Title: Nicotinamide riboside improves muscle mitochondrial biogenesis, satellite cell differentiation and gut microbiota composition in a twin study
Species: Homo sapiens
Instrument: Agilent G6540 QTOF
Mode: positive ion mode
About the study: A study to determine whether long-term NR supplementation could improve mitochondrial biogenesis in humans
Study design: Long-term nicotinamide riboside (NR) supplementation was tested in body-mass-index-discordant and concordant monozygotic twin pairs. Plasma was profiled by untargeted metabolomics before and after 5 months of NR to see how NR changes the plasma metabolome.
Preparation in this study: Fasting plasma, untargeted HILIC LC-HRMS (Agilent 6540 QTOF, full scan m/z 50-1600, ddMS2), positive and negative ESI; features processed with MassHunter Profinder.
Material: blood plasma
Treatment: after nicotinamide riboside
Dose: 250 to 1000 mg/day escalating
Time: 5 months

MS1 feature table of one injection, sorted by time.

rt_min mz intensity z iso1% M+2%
0.58 842.406 1.3e3 - - -
0.58 243.288 1.0e3 - - -
0.58 356.191 1.0e3 - - -
0.58 1116.571 9.7e2 - - -
0.58 955.476 9.7e2 - - -
0.58 199.127 8.0e2 - - -
0.58 309.295 7.8e2 - - -
0.58 255.210 6.1e2 - - -
0.59 97.065 1.7e3 - - -
0.59 451.426 1.2e3 - - -
0.59 532.296 1.1e3 - - -
0.59 867.424 8.3e2 - - -
0.59 1114.555 6.8e2 1 75 -
0.59 242.220 6.7e2 - - -
0.59 934.472 6.6e2 - - -
0.59 1418.715 5.9e2 - - -
0.60 331.130 1.3e3 - - -
0.60 902.458 9.9e2 - - -
0.60 1246.639 8.5e2 - - -
0.60 172.096 7.6e2 - - -
0.60 155.118 7.4e2 - - -
0.60 1085.538 7.3e2 - - -
0.60 905.452 5.0e2 - - -
0.61 391.285 8.6e2 - - -
0.61 316.321 8.0e2 - - -
0.61 138.092 6.5e2 - - -
0.61 206.190 6.0e2 - - -
0.61 440.382 5.2e2 - - -
0.62 999.506 8.4e2 2 80 -
0.62 436.218 6.7e2 - - -
0.62 934.978 6.0e2 - - -
0.62 1128.557 5.6e2 1 95 -
0.62 256.174 5.6e2 - - -
0.63 126.091 2.0e3 - - -
0.63 105.953 1.6e3 - - -
0.63 182.154 8.0e2 - - -
0.63 1064.532 7.6e2 2 95 -
0.63 139.051 5.2e2 - - -
0.63 992.996 5.2e2 - - -
0.63 991.494 4.6e2 - - -
0.64 299.141 2.1e3 - - -
0.64 900.684 2.0e3 - - -
0.64 178.159 1.3e3 - - -
0.64 904.709 1.3e3 - - -
0.64 123.116 1.2e3 - - -
0.64 540.495 1.1e3 - - -
0.64 154.086 8.4e2 - - -
0.64 679.512 5.2e2 - - -
0.64 659.512 5.1e2 - - -
0.64 1150.576 4.7e2 - - -
0.65 870.638 1.8e3 - - -
0.65 226.216 1.6e3 - - -
0.65 336.317 1.5e3 - - -
0.65 978.503 8.4e2 - - -
0.65 185.128 7.6e2 - - -
0.65 585.479 6.5e2 - - -
0.65 1258.614 4.1e2 - - -
0.67 454.384 1.5e3 - - -
0.70 496.339 7.6e2 - - -
0.71 1487.095 1.9e3 - - -
0.71 166.063 1.7e3 - - -
0.71 1477.118 1.6e3 - - -
0.71 690.542 1.3e3 - - -
0.71 386.327 1.1e3 - - -
0.71 89.060 6.5e2 - - -
0.72 316.213 1.9e3 - - -
0.72 1560.136 1.6e3 - - -
0.72 143.117 1.5e3 - - -
0.72 196.171 1.0e3 - - -
0.73 826.595 1.7e3 - - -
0.73 583.253 1.4e3 - - -
0.73 227.174 8.6e2 - - -
0.73 300.203 8.2e2 - - -
0.73 280.237 4.5e2 - - -
0.73 585.475 4.1e2 - - -
0.74 802.594 2.1e3 1 53 -
0.74 599.389 1.7e3 - - -
0.74 213.099 1.1e3 - - -
0.74 759.463 9.2e2 - - -
0.74 850.667 7.7e2 - - -
0.74 844.526 5.6e2 - - -
0.74 320.170 5.3e2 - - -
0.75 1523.089 2.1e3 - - -
0.75 142.160 2.1e3 - - -
0.75 193.143 6.2e2 - - -
0.75 1496.079 5.4e2 1 99 -
0.75 312.160 5.3e2 - - -
0.75 208.170 4.5e2 - - -
0.76 1525.108 1.9e3 - - -
0.76 123.117 1.7e3 - - -
0.76 702.540 1.6e3 1 61 -
0.76 1498.086 1.4e3 1 106 106
0.76 820.523 1.1e3 - - -
0.76 122.055 9.3e2 - - -
0.76 824.645 7.1e2 - - -
0.76 234.222 6.0e2 - - -
0.77 797.530 1.6e3 - - -
0.77 516.417 5.3e2 - - -
0.77 262.254 5.0e2 - - -
0.77 802.538 4.3e2 - - -
0.77 200.129 3.8e2 - - -
0.78 799.608 1.1e3 - - -
0.78 799.554 9.0e2 - - -
0.78 175.098 6.1e2 - - -
0.78 195.187 5.2e2 - - -
0.78 829.554 4.9e2 - - -
0.78 392.284 4.7e2 - - -
0.79 272.259 1.2e3 - - -
0.79 164.075 1.1e3 - - -
0.79 363.311 7.8e2 - - -
0.79 541.450 7.6e2 - - -
0.79 391.284 7.3e2 - - -
0.79 821.527 6.3e2 - - -
0.79 846.536 5.7e2 - - -
0.79 601.469 4.5e2 - - -
0.79 818.507 3.7e2 - - -
0.80 515.413 1.7e3 - - -
0.80 332.262 9.8e2 - - -
0.80 714.508 9.3e2 - - -
0.80 148.112 7.5e2 - - -
0.80 441.791 6.2e2 2 87 -
0.80 533.445 6.2e2 - - -
0.80 142.097 3.7e2 - - -
0.81 127.087 1.2e3 - - -
0.81 396.202 7.6e2 - - -
0.81 257.222 7.2e2 - - -
0.81 137.115 7.1e2 - - -
0.81 197.128 5.9e2 - - -
0.81 289.293 5.2e2 - - -
0.81 171.150 4.3e2 - - -
0.82 110.060 1.7e3 - - -
0.82 584.262 9.2e2 - - -
0.82 322.286 7.3e2 - - -
0.83 496.421 2.1e3 - - -
0.83 86.060 2.0e3 - - -
0.83 425.366 9.6e2 - - -
0.83 128.071 8.0e2 - - -
0.83 470.384 7.8e2 - - -
0.83 58.065 7.8e2 - - -
0.83 386.291 6.9e2 - - -
0.83 257.174 6.7e2 - - -
0.83 135.056 5.7e2 - - -
0.83 716.349 5.6e2 - - -
0.83 710.207 5.2e2 - - -
0.83 823.545 5.1e2 - - -
0.84 308.295 1.9e3 - - -
0.84 490.353 1.7e3 1 51 -
0.84 682.363 1.7e3 1 45 -
0.85 364.342 1.8e3 - - -
0.85 249.133 1.1e3 - - -
0.85 399.356 1.1e3 - - -
0.85 385.350 6.2e2 - - -
0.85 351.328 5.7e2 - - -
0.85 206.190 4.9e2 - - -
0.85 141.102 4.4e2 - - -
0.86 223.118 1.6e3 - - -
0.86 466.357 1.1e3 - - -
0.86 114.055 1.1e3 - - -
0.86 718.536 1.1e3 - - -
0.86 240.146 1.1e3 - - -
0.86 633.255 9.5e2 1 55 -
0.87 288.290 1.9e3 - - -
0.87 138.092 1.8e3 - - -
0.87 182.153 7.0e2 - - -
0.87 180.139 4.1e2 - - -
0.89 239.150 1.1e3 - - -
0.89 181.135 9.0e2 - - -
0.89 299.159 5.4e2 - - -
0.89 587.269 5.0e2 - - -
0.89 665.460 4.5e2 - - -
0.89 213.195 4.1e2 - - -
0.90 601.266 1.9e3 1 37 -
0.90 748.529 1.4e3 - - -
0.90 458.347 8.7e2 - - -
0.91 540.447 1.7e3 - - -
0.91 755.363 1.2e3 - - -
0.91 435.236 9.2e2 - - -
0.91 825.685 8.5e2 - - -
0.91 229.197 7.7e2 - - -
0.91 243.207 7.6e2 - - -
0.91 422.344 5.7e2 - - -
0.91 64.016 5.2e2 - - -
0.91 111.091 4.4e2 - - -
0.92 139.123 1.9e3 - - -
0.92 803.606 1.6e3 1 60 -
0.92 336.320 1.4e3 - - -
0.92 456.333 1.2e3 - - -
0.92 738.358 8.0e2 - - -
0.92 378.325 7.8e2 - - -
0.92 835.665 6.6e2 - - -
0.92 137.071 4.9e2 - - -
0.93 129.102 1.3e3 - - -
0.93 777.589 1.1e3 - - -
0.93 833.650 1.1e3 - - -
0.93 774.597 8.8e2 - - -
0.93 181.132 8.0e2 - - -
0.93 301.119 7.8e2 - - -
0.93 171.150 6.3e2 - - -
0.93 200.165 6.1e2 - - -
0.93 831.638 6.0e2 - - -
0.93 346.131 5.6e2 - - -
0.93 366.373 5.3e2 - - -
0.93 182.985 4.8e2 - - -
0.93 197.128 4.5e2 - - -
0.93 786.198 3.7e2 - - -
0.94 771.633 1.7e3 1 56 -
0.94 466.248 1.5e3 2 52 -
0.94 358.259 1.4e3 - - -
0.94 177.065 1.4e3 - - -
0.94 707.594 1.3e3 - - -
0.94 773.648 1.1e3 - - -
0.94 827.693 1.1e3 - - -
0.94 145.098 8.8e2 - - -
0.94 565.567 8.5e2 - - -
0.94 214.180 5.6e2 - - -
0.94 172.098 4.6e2 - - -
0.95 212.144 1.4e3 - - -
0.95 242.222 6.5e2 - - -
0.95 122.081 6.5e2 - - -
0.95 230.175 5.4e2 - - -
0.95 166.123 4.5e2 - - -
0.96 779.605 1.7e3 - - -
0.96 105.954 1.5e3 - - -
0.96 282.279 1.0e3 - - -
0.96 312.156 8.4e2 - - -
0.96 430.316 8.0e2 - - -
0.96 490.229 6.9e2 - - -
0.96 496.170 6.1e2 - - -
0.96 347.316 5.6e2 - - -
0.96 364.141 5.4e2 - - -
0.96 547.396 5.4e2 - - -
0.96 147.055 5.2e2 - - -
0.96 147.984 4.9e2 - - -
0.97 678.562 1.6e3 1 30 -
0.97 743.603 1.6e3 - - -
0.97 226.180 1.4e3 - - -
0.97 744.599 1.3e3 - - -
0.97 451.164 1.3e3 - - -
0.97 266.223 8.6e2 - - -
0.97 157.135 7.2e2 - - -
0.97 210.160 6.9e2 - - -
0.97 742.580 6.7e2 - - -
0.97 90.935 6.5e2 - - -
0.97 125.089 5.8e2 - - -
0.98 664.457 1.4e3 - - -
0.98 532.439 1.4e3 - - -
0.98 285.298 9.1e2 - - -
0.98 227.154 8.4e2 - - -
0.98 234.096 5.7e2 - - -
0.98 741.592 5.5e2 - - -
0.98 133.076 5.3e2 - - -
0.98 140.071 5.0e2 - - -
0.98 426.210 5.0e2 - - -
0.98 396.333 3.9e2 - - -
0.99 330.227 2.0e3 - - -
0.99 751.572 2.0e3 1 52 -
0.99 244.191 1.8e3 1 26 -
0.99 745.616 1.6e3 1 66 -
0.99 384.347 1.5e3 1 34 -
0.99 428.337 1.2e3 - - -
0.99 337.142 1.1e3 - - -
0.99 382.377 9.8e2 - - -
0.99 409.371 8.5e2 - - -
0.99 243.134 8.0e2 - - -
0.99 770.597 7.1e2 - - -
0.99 142.097 5.6e2 - - -
0.99 256.172 4.2e2 - - -
1.00 753.588 1.8e3 1 60 -
1.00 410.291 1.3e3 - - -
1.00 331.236 9.9e2 - - -
1.00 522.377 9.0e2 1 44 -
1.00 162.127 6.8e2 - - -
1.00 290.285 6.1e2 - - -
1.00 178.159 5.4e2 - - -
1.00 754.535 4.9e2 - - -
1.00 325.204 4.3e2 - - -
1.01 226.159 1.6e3 - - -
1.01 203.064 8.2e2 - - -
1.01 334.308 5.2e2 - - -
1.01 168.137 4.8e2 - - -
1.01 396.356 4.8e2 - - -
1.02 240.230 1.1e3 - - -
1.02 173.165 8.1e2 - - -
1.02 590.454 6.8e2 - - -
1.02 819.482 5.3e2 - - -
1.02 289.293 4.8e2 - - -
1.02 308.187 4.8e2 - - -
1.03 723.541 1.7e3 1 52 -
1.03 384.276 1.2e3 - - -
1.03 739.515 1.1e3 - - -
1.03 1432.156 6.3e2 1 66 68
1.04 1404.125 1.7e3 1 95 -
1.04 227.127 9.2e2 - - -
1.04 828.436 5.8e2 - - -
1.04 132.066 5.4e2 - - -
1.04 708.501 4.0e2 - - -
1.04 830.437 3.9e2 - - -
1.04 394.207 3.9e2 - - -
1.04 820.501 3.8e2 - - -
1.05 274.202 2.0e3 - - -
1.05 102.066 1.0e3 - - -
1.05 398.374 9.5e2 - - -
1.05 316.321 7.2e2 - - -
1.05 779.540 6.1e2 - - -
1.05 793.466 5.6e2 - - -
1.05 1402.112 5.5e2 - - -
1.05 1461.137 5.4e2 1 81 -
1.05 1485.140 3.7e2 - - -
1.05 1392.126 3.7e2 1 135 -
1.06 802.493 7.6e2 1 55 -
1.06 753.521 5.1e2 - - -
1.06 273.216 5.1e2 - - -
1.06 498.398 4.7e2 - - -
1.07 699.542 1.6e3 1 47 -
1.07 356.191 1.0e3 - - -
1.07 391.341 7.5e2 - - -
1.07 251.102 6.8e2 - - -
1.07 1376.092 5.6e2 1 124 -
1.07 408.331 5.0e2 - - -
1.07 283.240 4.2e2 - - -
1.07 803.662 4.2e2 - - -
1.08 687.545 2.1e3 1 40 -
1.08 713.497 9.7e2 1 51 -
1.08 740.517 6.1e2 - - -
1.08 219.990 5.2e2 - - -
1.08 601.474 4.9e2 - - -
1.09 248.168 9.2e2 - - -
1.09 621.498 6.7e2 - - -
1.09 372.274 5.1e2 - - -
1.09 562.424 4.6e2 - - -
1.09 251.152 4.2e2 - - -
1.09 319.286 4.1e2 - - -
1.09 181.170 4.1e2 - - -
1.09 185.129 3.8e2 - - -
1.10 432.311 2.0e3 - - -
1.10 414.302 1.4e3 - - -
1.10 213.141 5.9e2 - - -
1.10 536.405 5.8e2 - - -
1.10 382.258 5.2e2 - - -
1.11 697.525 1.1e3 1 66 -
1.11 659.510 7.6e2 - - -
1.11 378.324 6.0e2 - - -
1.11 800.401 5.1e2 - - -
1.11 185.165 4.6e2 - - -
1.11 809.641 3.9e2 - - -
1.11 796.611 3.7e2 - - -
1.12 494.351 1.3e3 - - -
1.12 707.491 8.2e2 - - -
1.12 422.348 5.9e2 - - -
1.12 155.118 5.8e2 - - -
1.12 123.097 4.3e2 - - -
1.13 195.187 5.5e2 - - -
1.13 64.015 5.2e2 - - -
1.13 185.090 4.7e2 - - -
1.13 213.195 4.6e2 - - -
1.13 309.295 4.3e2 - - -
1.13 472.375 3.9e2 - - -
1.13 245.094 3.7e2 - - -
1.14 645.496 1.1e3 1 42 -
1.14 199.129 9.7e2 - - -
1.14 164.104 8.6e2 - - -
1.14 450.323 5.6e2 - - -
1.14 281.221 5.2e2 - - -
1.14 364.143 4.8e2 - - -
1.14 769.586 4.7e2 - - -
1.14 208.169 4.5e2 - - -
1.14 283.177 4.0e2 - - -
1.14 319.282 3.9e2 - - -
1.15 272.186 1.5e3 - - -
1.15 658.510 1.0e3 - - -
1.15 244.190 9.1e2 - - -
1.15 199.083 7.7e2 - - -
1.15 573.849 4.5e2 - - -
1.15 335.278 4.3e2 - - -
1.15 340.346 3.7e2 - - -
1.16 626.302 9.6e2 - - -
1.16 469.392 8.9e2 - - -
1.16 297.254 5.9e2 - - -
1.16 315.266 5.6e2 - - -
1.16 634.484 5.0e2 - - -
1.16 358.094 4.6e2 - - -
1.16 131.162 4.0e2 - - -
1.17 100.076 1.4e3 - - -
1.17 346.260 7.8e2 - - -
1.17 74.096 7.4e2 - - -
1.17 122.081 5.9e2 - - -
1.17 210.161 5.0e2 - - -
1.18 572.370 1.8e3 1 32 -
1.18 302.196 1.6e3 - - -
1.18 100.112 1.2e3 - - -
1.18 229.199 6.7e2 - - -
1.18 312.156 6.4e2 - - -
1.18 309.299 6.0e2 - - -
1.18 116.107 6.0e2 - - -
1.18 117.102 3.8e2 - - -
1.19 203.063 7.5e2 - - -
1.19 608.465 6.4e2 - - -
1.19 513.816 5.2e2 - - -
1.19 629.502 4.5e2 - - -
1.19 328.211 4.5e2 - - -
